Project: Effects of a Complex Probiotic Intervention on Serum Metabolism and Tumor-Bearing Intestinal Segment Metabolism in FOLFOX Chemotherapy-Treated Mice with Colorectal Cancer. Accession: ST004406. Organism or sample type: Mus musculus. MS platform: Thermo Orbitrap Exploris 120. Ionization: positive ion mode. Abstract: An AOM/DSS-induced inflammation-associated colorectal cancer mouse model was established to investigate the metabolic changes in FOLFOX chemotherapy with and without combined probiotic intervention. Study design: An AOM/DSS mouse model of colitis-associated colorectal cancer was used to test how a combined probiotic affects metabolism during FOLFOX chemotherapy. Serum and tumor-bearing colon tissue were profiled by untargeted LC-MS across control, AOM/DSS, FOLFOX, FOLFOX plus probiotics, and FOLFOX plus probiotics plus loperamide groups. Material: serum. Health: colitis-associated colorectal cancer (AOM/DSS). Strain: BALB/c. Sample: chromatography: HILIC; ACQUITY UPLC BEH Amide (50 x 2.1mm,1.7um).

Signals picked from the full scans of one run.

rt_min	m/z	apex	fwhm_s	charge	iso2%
3.18	99.055	7.6e4	8	-	-
3.18	148.097	7.3e4	9	-	-
3.18	188.082	7.2e4	6	-	-
3.18	218.092	7.0e4	10	-	-
3.18	129.066	6.6e4	6	-	-
3.18	139.061	6.6e4	6	-	-
3.18	122.081	6.5e4	10	-	-
3.18	158.165	6.0e4	7	-	-
3.18	238.119	5.9e4	2	-	-
3.18	233.915	5.9e4	8	-	-
3.18	228.196	5.9e4	10	-	-
3.18	139.123	5.9e4	11	-	-
3.18	156.102	5.8e4	6	-	-
3.18	171.076	5.7e4	9	-	-
3.18	195.123	5.4e4	6	-	-
3.18	136.062	5.3e4	11	-	-
3.18	100.112	5.1e4	11	-	-
3.18	137.107	5.1e4	7	-	-
3.19	204.134	2.3e6	5	1	-
3.19	218.139	5.0e5	3	-	-
3.19	127.050	3.0e5	3	-	-
3.19	157.097	1.9e5	5	-	-
3.19	176.128	1.7e5	3	-	-
3.19	124.039	1.0e5	3	-	-
3.19	81.045	7.6e4	11	-	-
3.20	85.132	2.8e6	3	-	-
3.20	271.140	3.4e5	5	-	-
3.20	584.473	6.4e4	9	1	-
3.22	114.031	1.0e6	4	-	-
3.22	190.107	4.7e5	3	-	-
3.22	684.203	8.9e4	12	-	-
3.22	614.484	7.6e4	8	1	-
3.22	540.447	5.3e4	9	-	-
3.22	611.185	5.1e4	12	-	-
3.23	152.142	7.1e5	3	-	-
3.23	124.024	1.2e5	12	-	-
3.23	901.229	1.2e5	3	-	-
3.23	179.024	1.1e5	4	-	-
3.23	526.431	9.0e4	9	1	-
3.23	570.458	8.4e4	9	1	-
3.23	213.066	6.2e4	4	-	-
3.23	141.005	6.2e4	12	-	-
3.23	338.342	6.1e4	12	-	-
3.23	174.128	6.0e4	12	-	-
3.23	184.045	5.5e4	11	-	-
3.23	658.510	5.2e4	8	-	-
3.23	181.022	5.2e4	3	-	-
3.24	168.251	1.5e6	3	-	-
3.24	158.188	2.9e5	4	-	-
3.24	132.102	2.7e5	4	-	-
3.24	161.198	2.6e5	4	-	-
3.24	83.120	2.4e5	3	-	-
3.24	123.088	1.9e5	4	-	-
3.24	167.244	1.8e5	3	-	-
3.24	496.421	5.2e4	9	-	-
3.25	148.043	2.6e6	3	-	-
3.25	166.086	7.8e5	3	-	-
3.25	146.081	2.4e5	3	-	-
3.25	127.050	1.6e5	2	-	-
3.25	283.140	9.6e4	2	-	-
3.25	205.086	8.9e4	12	-	-
3.25	102.055	7.6e4	12	-	-
3.25	685.204	6.7e4	12	-	-
3.25	482.405	6.3e4	9	-	-
3.25	280.162	6.0e4	12	-	-
3.25	266.866	5.4e4	4	-	-
3.27	109.076	3.8e5	2	-	-
3.28	107.114	1.2e6	2	-	-
3.29	520.919	2.8e6	3	-	-
3.29	602.922	2.5e6	2	-	-
3.29	728.912	2.1e6	2	-	-
3.29	284.972	1.1e6	4	-	-
3.29	344.984	6.6e5	2	-	-
3.29	366.975	5.7e5	7	-	-
3.30	1084.471	2.0e6	5	-	-
3.30	254.983	1.1e6	7	-	-
3.30	299.009	7.0e5	7	-	-
3.30	135.003	6.2e5	8	-	-
3.30	530.981	5.9e5	3	-	-
3.31	826.981	2.5e6	5	-	-
3.31	106.996	1.3e6	8	-	-
3.31	1002.968	1.3e6	5	-	-
3.31	486.488	1.1e6	4	-	-
3.31	829.003	6.8e5	3	-	-
3.31	1166.975	6.8e5	4	-	-
3.31	448.978	6.7e5	6	-	-
3.31	78.220	5.4e5	5	-	-
3.32	638.514	2.8e6	3	2	-
3.32	1171.535	2.5e6	3	2	-
3.32	111.892	2.2e6	3	-	-
3.32	96.332	2.1e6	5	-	-
3.32	76.777	1.8e6	4	-	-
3.32	75.558	1.8e6	4	-	-
3.32	72.222	1.7e6	5	-	-
3.32	84.669	1.4e6	3	-	-
3.32	81.333	1.3e6	4	-	-
3.32	105.443	1.2e6	5	-	-
3.32	500.991	1.2e6	5	-	-
3.32	582.995	1.2e6	5	-	-
3.32	93.781	1.1e6	3	-	-
3.32	85.889	1.1e6	3	-	-
3.32	543.981	1.1e6	3	-	-
3.32	625.985	1.1e6	3	-	-
3.32	89.114	1.1e6	3	-	-
3.32	80.002	1.0e6	3	-	-
3.32	666.985	1.0e6	3	-	-
3.32	90.445	9.8e5	3	-	-
3.32	121.004	9.7e5	3	-	-
3.32	95.000	8.9e5	3	-	-
3.32	951.966	8.7e5	6	-	-
3.32	789.991	8.2e5	3	-	-
3.32	747.000	8.2e5	4	-	-
3.32	99.556	7.7e5	3	-	-
3.32	102.892	6.6e5	3	-	-
3.32	228.022	6.1e5	5	-	-
3.32	301.141	6.0e5	9	-	-
3.32	1140.321	4.7e5	3	-	-
3.32	114.555	4.4e5	3	-	-
3.33	1183.516	2.7e6	3	-	-
3.33	516.986	2.7e6	7	1	-
3.33	1124.969	2.5e6	5	2	-
3.33	1154.494	2.2e6	3	-	-
3.33	584.983	1.3e6	3	-	-
3.33	597.511	1.1e6	3	-	-
3.33	664.998	1.1e6	5	-	-
3.33	748.990	9.3e5	3	-	-
3.33	146.019	6.9e5	7	-	-
3.33	765.989	6.1e5	3	-	-
3.33	87.332	5.2e5	3	-	-
3.33	76.833	4.9e5	3	-	-
3.34	961.466	2.8e6	5	-	-
3.34	1002.467	2.6e6	5	-	-
3.34	1043.469	2.5e6	5	-	-
3.34	1165.972	2.2e6	5	-	-
3.34	1166.473	1.3e6	5	-	-
3.34	554.999	1.1e6	6	-	-
3.34	906.973	9.0e5	6	-	-
3.34	1125.974	8.7e5	3	-	-
3.34	82.664	7.8e5	5	-	-
3.34	418.988	7.5e5	5	-	-
3.34	91.776	7.4e5	3	-	-
3.34	73.553	6.9e5	5	-	-
3.35	498.469	2.7e6	6	2	-
3.35	932.445	2.3e6	3	-	-
3.35	1095.949	2.2e6	4	-	-
3.35	973.447	2.1e6	3	2	-
3.35	1107.930	1.6e6	3	-	-
3.35	1177.952	1.4e6	3	-	-
3.35	1096.451	1.4e6	5	-	-
3.35	1137.454	9.4e5	5	-	-
3.35	89.882	7.6e5	6	-	-
3.35	426.987	4.2e5	7	-	-
3.37	850.442	2.8e6	3	2	-
3.37	891.443	2.8e6	3	2	-
3.37	144.985	2.8e6	9	-	-
3.37	510.449	2.6e6	4	-	-
3.37	984.926	2.6e6	3	-	-
3.37	540.947	2.6e6	6	1	-
3.37	727.437	2.6e6	3	2	-
3.37	1078.910	2.5e6	3	-	-
3.37	551.451	2.5e6	4	2	-
3.37	809.440	2.5e6	3	2	-
3.37	686.436	2.5e6	4	-	-
3.37	1025.927	2.4e6	3	2	-
3.37	1037.908	2.0e6	3	-	-
3.37	955.904	2.0e6	3	-	-
3.37	1014.449	1.9e6	3	-	-
3.37	604.433	1.8e6	3	-	-
3.37	974.923	1.8e6	4	-	-
3.37	903.424	1.7e6	3	-	-
3.37	645.434	1.7e6	4	-	-
3.37	1160.913	1.5e6	3	-	-
3.37	739.418	1.5e6	3	-	-
3.37	952.940	1.5e6	4	-	-
3.37	862.422	1.5e6	3	-	-
3.37	563.432	1.4e6	3	-	-
3.37	780.420	1.4e6	3	-	-
3.37	944.425	1.4e6	4	-	-
3.37	985.427	1.3e6	3	-	-
3.37	868.959	1.3e6	3	-	-
3.37	892.918	1.1e6	4	-	-
3.37	71.660	1.1e6	4	-	-
3.37	80.771	8.7e5	6	-	-
3.37	469.447	8.5e5	3	-	-
3.37	518.966	7.9e5	8	-	-
3.37	344.984	5.7e5	7	-	-
3.38	728.913	2.8e6	4	-	-
3.38	791.898	2.8e6	3	-	-
3.38	646.911	2.3e6	5	-	-
3.38	684.925	2.1e6	4	-	-
3.38	803.879	1.6e6	3	-	-
3.38	458.945	1.6e6	5	-	-
3.38	698.416	1.6e6	3	-	-
3.38	926.884	1.6e6	3	-	-
3.38	721.876	1.5e6	3	-	-
3.38	680.874	1.5e6	3	-	-
3.38	762.877	1.5e6	3	-	-
3.38	844.880	1.5e6	3	-	-
3.38	766.929	1.5e6	3	-	-
3.38	751.398	1.4e6	3	2	-
3.38	522.430	1.3e6	3	2	-
3.38	616.413	1.2e6	3	-	-
3.38	657.415	1.2e6	3	-	-
3.38	376.942	1.1e6	5	-	-
3.38	624.929	1.0e6	4	-	-
3.38	706.932	9.6e5	3	-	-
3.38	870.939	9.2e5	3	-	-
3.38	739.910	8.7e5	3	-	-
3.38	833.401	8.7e5	3	-	-
3.38	788.934	8.3e5	4	-	-
3.38	481.428	7.8e5	3	-	-
3.38	575.413	7.7e5	3	-	-
3.38	916.881	6.3e5	3	-	-
3.38	954.924	4.6e5	3	-	-
3.39	545.889	2.3e6	3	-	-
3.39	321.986	2.1e6	3	-	-
3.39	692.855	2.0e6	3	-	-
3.39	639.873	1.9e6	3	-	-
3.39	462.031	1.8e6	2	-	-
3.39	774.858	1.8e6	3	-	-
3.39	651.853	1.7e6	3	-	-
3.39	598.871	1.6e6	3	-	-
3.39	210.956	1.6e6	6	-	-
3.39	216.022	1.5e6	3	-	-
3.39	557.870	1.5e6	3	-	-
3.39	403.989	1.4e6	3	-	-
3.39	856.861	1.4e6	3	-	-
3.39	463.886	1.3e6	3	-	-
3.39	380.028	1.3e6	2	-	-
3.39	663.835	1.3e6	3	-	-
3.39	516.868	1.3e6	3	-	-
3.39	815.859	1.2e6	3	-	-
3.39	626.883	1.2e6	5	-	-
3.39	564.909	1.2e6	4	-	-
3.39	812.895	1.2e6	4	-	-
3.39	733.855	1.2e6	3	-	-
3.39	730.893	1.1e6	3	-	-
3.39	451.906	1.0e6	3	-	-
3.39	827.841	1.0e6	3	-	-
3.39	475.867	9.9e5	3	-	-
3.39	834.877	9.4e5	3	-	-
3.39	786.839	8.7e5	3	-	-
3.39	670.873	8.6e5	3	-	-
3.39	752.875	8.5e5	3	-	-
3.39	569.850	8.4e5	3	-	-
3.39	459.922	8.1e5	2	-	-
3.39	708.883	6.7e5	4	-	-
3.39	542.927	6.7e5	4	-	-
3.39	107.967	5.2e5	6	-	-
3.39	896.880	5.1e5	3	-	-
3.39	546.883	3.9e5	5	-	-
3.40	610.852	1.8e6	5	-	-
3.40	256.014	1.1e6	3	-	-
3.40	652.846	9.7e5	3	-	-
3.40	648.890	9.2e5	4	-	-
3.40	487.847	8.0e5	3	-	-
3.40	443.981	6.7e5	3	-	-
3.40	482.906	6.4e5	3	-	-
3.40	734.850	6.1e5	3	-	-
3.40	427.949	5.8e5	3	-	-
3.40	716.818	5.6e5	3	-	-
3.40	345.947	5.5e5	4	-	-
3.40	279.975	5.5e5	3	-	-
3.40	540.830	5.3e5	3	-	-
3.40	687.797	5.2e5	3	-	-
3.40	623.823	5.1e5	3	-	-
3.40	434.865	4.3e5	3	-	-
3.40	754.856	4.2e5	3	-	-
3.40	581.833	4.0e5	3	-	-
3.40	626.911	3.6e5	3	-	-
3.40	732.878	3.5e5	3	-	-
3.40	798.821	3.5e5	3	-	-
3.41	364.008	1.9e6	3	-	-
3.41	528.849	1.5e6	6	-	-
3.41	544.881	1.5e6	5	-	-
3.41	321.997	1.3e6	2	-	-
3.41	216.033	1.3e6	2	-	-
3.41	387.969	1.2e6	2	-	-
3.41	400.903	1.1e6	5	-	-
3.41	446.011	1.0e6	3	-	-
3.41	282.005	9.9e5	2	-	-
3.41	541.819	8.3e5	3	-	-
3.41	588.870	5.6e5	3	-	-
3.41	908.742	4.6e5	3	-	-
3.41	466.842	4.6e5	3	-	-
3.41	612.832	4.6e5	3	-	-
3.41	566.888	4.6e5	4	-	-
3.41	499.828	4.5e5	3	-	-
3.41	884.788	4.3e5	5	-	-
3.41	493.933	4.2e5	3	-	-
3.41	583.811	3.6e5	3	-	-
3.41	484.885	3.5e5	5	-	-
3.41	665.816	3.4e5	4	-	-
3.41	758.812	3.1e5	4	-	-
3.41	707.810	2.5e5	5	-	-
3.42	116.082	2.4e6	3	-	-
3.42	462.878	1.8e6	5	-	-
3.42	90.055	1.6e6	5	-	-
3.42	265.111	1.3e6	7	-	-
3.42	76.076	1.0e6	15	-	-
3.42	99.055	9.0e5	3	-	-
3.42	133.074	8.2e5	3	-	-
3.42	954.685	6.6e5	4	-	-
3.42	634.815	5.8e5	5	-	-
3.42	128.960	5.4e5	5	-	-
3.42	932.704	5.2e5	3	-	-
3.42	506.868	4.6e5	4	-	-
3.42	104.107	4.2e5	19	-	-
3.42	128.949	4.0e5	3	-	-
3.42	824.762	4.0e5	3	-	-
3.42	718.798	3.9e5	4	-	-
3.42	656.802	3.7e5	2	-	-
3.42	740.780	3.6e5	4	-	-
3.42	625.802	3.1e5	3	-	-
3.42	667.792	3.1e5	3	-	-
3.42	85.132	3.0e5	13	-	-
3.42	826.739	2.9e5	4	-	-
3.42	910.722	2.9e5	3	-	-
3.42	650.841	2.9e5	4	-	-
3.42	561.829	2.6e5	2	-	-
3.42	568.868	2.2e5	4	-	-
3.42	519.839	1.8e5	2	-	-
3.42	886.766	1.8e5	4	-	-
3.42	815.748	1.8e5	2	-	-
3.42	729.793	1.7e5	3	-	-
3.42	709.783	1.7e5	3	-	-
3.43	552.810	1.2e6	5	-	-
3.43	318.900	9.8e5	5	-	-
3.43	126.103	7.4e5	9	-	-
3.43	568.842	6.7e5	5	-	-
3.43	120.102	6.2e5	14	-	-
3.43	658.775	5.5e5	5	-	-
3.43	590.850	4.7e5	5	-	-
3.43	804.758	4.3e5	4	-	-
3.43	144.927	4.3e5	11	-	-
3.43	720.775	4.2e5	5	-	-
3.43	802.780	3.1e5	5	-	-
3.43	950.739	3.1e5	5	-	-
3.43	674.835	3.0e5	3	-	-
3.43	208.938	2.8e5	4	-	-
3.43	813.774	2.6e5	3	-	-
3.43	764.739	2.5e5	3	-	-
3.43	252.928	2.4e5	5	-	-
3.43	296.918	2.4e5	4	-	-
3.43	749.802	2.3e5	3	-	-
3.43	180.978	2.3e5	12	-	-
3.43	645.811	1.9e5	3	-	-
3.43	866.757	1.9e5	3	-	-
3.43	853.793	1.8e5	4	-	-
3.43	247.004	1.7e5	7	-	-
3.43	1056.703	1.4e5	3	-	-
3.43	491.904	1.3e5	3	-	-
3.44	486.839	1.4e6	5	-	-
3.44	424.864	1.3e6	5	-	-
3.44	530.829	1.0e6	5	-	-
3.44	592.829	9.8e5	5	1	-
3.44	508.847	9.6e5	5	-	-
3.44	614.811	9.6e5	5	-	-
3.44	676.810	9.0e5	5	-	-
3.44	570.846	8.9e5	5	1	-
3.44	654.829	8.7e5	5	1	-
3.44	402.882	8.3e5	5	-	-
3.44	698.795	8.0e5	5	-	-
3.44	486.864	7.0e5	5	-	-
3.44	176.128	6.9e5	4	-	-
3.44	782.775	6.9e5	5	1	-
3.44	636.793	6.3e5	5	-	-
3.44	262.981	5.4e5	9	-	-
3.44	760.793	4.3e5	5	1	-
3.44	125.021	4.2e5	3	-	-
3.44	928.753	3.9e5	6	-	-
3.44	592.803	3.3e5	4	-	-
3.44	266.097	3.2e5	3	-	-
3.44	1074.742	3.2e5	4	1	-
3.44	548.865	3.1e5	4	-	-
3.44	696.816	3.1e5	4	-	-
3.44	875.776	3.0e5	3	-	-
3.44	844.776	2.9e5	3	-	-
3.44	1012.740	2.8e5	4	-	-
3.44	780.801	2.8e5	4	-	-
3.44	791.792	2.5e5	3	-	-
3.44	864.785	2.5e5	3	-	-
3.44	948.767	2.4e5	3	-	-
3.44	917.768	2.3e5	3	-	-
3.44	833.785	2.1e5	4	-	-
3.44	1096.720	1.9e5	4	-	-
3.44	1001.749	1.7e5	3	-	-
3.44	742.757	1.7e5	4	-	-
3.44	1054.732	1.6e5	3	-	-
3.44	970.750	1.5e5	3	-	-
3.44	1034.723	1.5e5	4	-	-
3.44	981.739	1.4e5	4	-	-
3.44	966.798	1.2e5	3	-	-
3.44	1050.779	1.2e5	3	-	-
3.44	717.826	1.1e5	3	-	-
3.44	1118.703	8.7e4	3	-	-
3.45	103.039	7.1e5	3	-	-
3.45	163.110	6.7e5	3	-	-
3.45	822.792	5.6e5	5	1	-
3.45	738.811	5.3e5	4	-	-
